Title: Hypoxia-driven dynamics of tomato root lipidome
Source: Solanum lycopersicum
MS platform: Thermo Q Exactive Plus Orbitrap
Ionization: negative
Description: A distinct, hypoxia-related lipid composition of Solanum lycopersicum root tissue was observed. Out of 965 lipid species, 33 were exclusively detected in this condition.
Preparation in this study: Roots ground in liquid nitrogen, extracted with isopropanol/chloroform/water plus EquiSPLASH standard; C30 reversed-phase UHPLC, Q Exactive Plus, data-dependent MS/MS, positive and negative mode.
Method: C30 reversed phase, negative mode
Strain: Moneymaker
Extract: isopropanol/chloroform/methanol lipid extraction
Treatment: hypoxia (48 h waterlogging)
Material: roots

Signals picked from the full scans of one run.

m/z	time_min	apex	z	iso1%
112.9454	2.84	6.1e4	-	-
101.9400	2.84	3.0e5	-	-
112.9803	2.84	6.4e4	-	-
100.9245	2.85	4.6e5	-	-
131.9144	2.85	4.2e5	-	-
144.9166	2.85	9.5e4	-	-
478.2939	2.85	7.0e4	1	38
113.0233	2.87	8.1e4	-	-
112.9804	2.88	7.0e4	-	-
144.9164	2.89	9.7e4	-	-
115.9154	2.89	8.6e4	-	-
130.9277	2.91	1.8e5	-	-
115.8797	2.92	7.4e4	-	-
144.8670	2.92	7.2e4	-	-
112.9460	2.92	5.7e4	-	-
572.3842	2.94	1.0e5	-	-
100.9245	2.95	4.1e5	-	-
113.0229	2.95	8.6e4	-	-
144.9782	2.95	8.2e4	-	-
134.9206	2.96	1.2e5	-	-
444.1247	2.98	8.4e4	-	-
131.9144	3.00	3.9e5	-	-
162.8924	3.00	6.5e4	-	-
115.9152	3.00	8.4e4	-	-
100.9245	3.01	4.0e5	-	-
115.9597	3.01	8.3e4	-	-
101.9323	3.02	3.1e5	-	-
487.3439	3.02	1.2e5	-	-
117.9350	3.04	4.3e5	-	-
130.9277	3.04	1.8e5	-	-
287.9036	3.04	7.4e4	-	-
144.8670	3.04	7.0e4	-	-
484.3317	3.05	1.8e5	-	-
163.9208	3.08	7.5e4	-	-
117.9177	3.09	3.7e5	-	-
116.9236	3.09	5.6e4	-	-
322.2140	3.09	6.1e4	-	-
131.9144	3.11	3.9e5	-	-
144.9167	3.11	9.5e4	-	-
115.9608	3.11	5.7e4	-	-
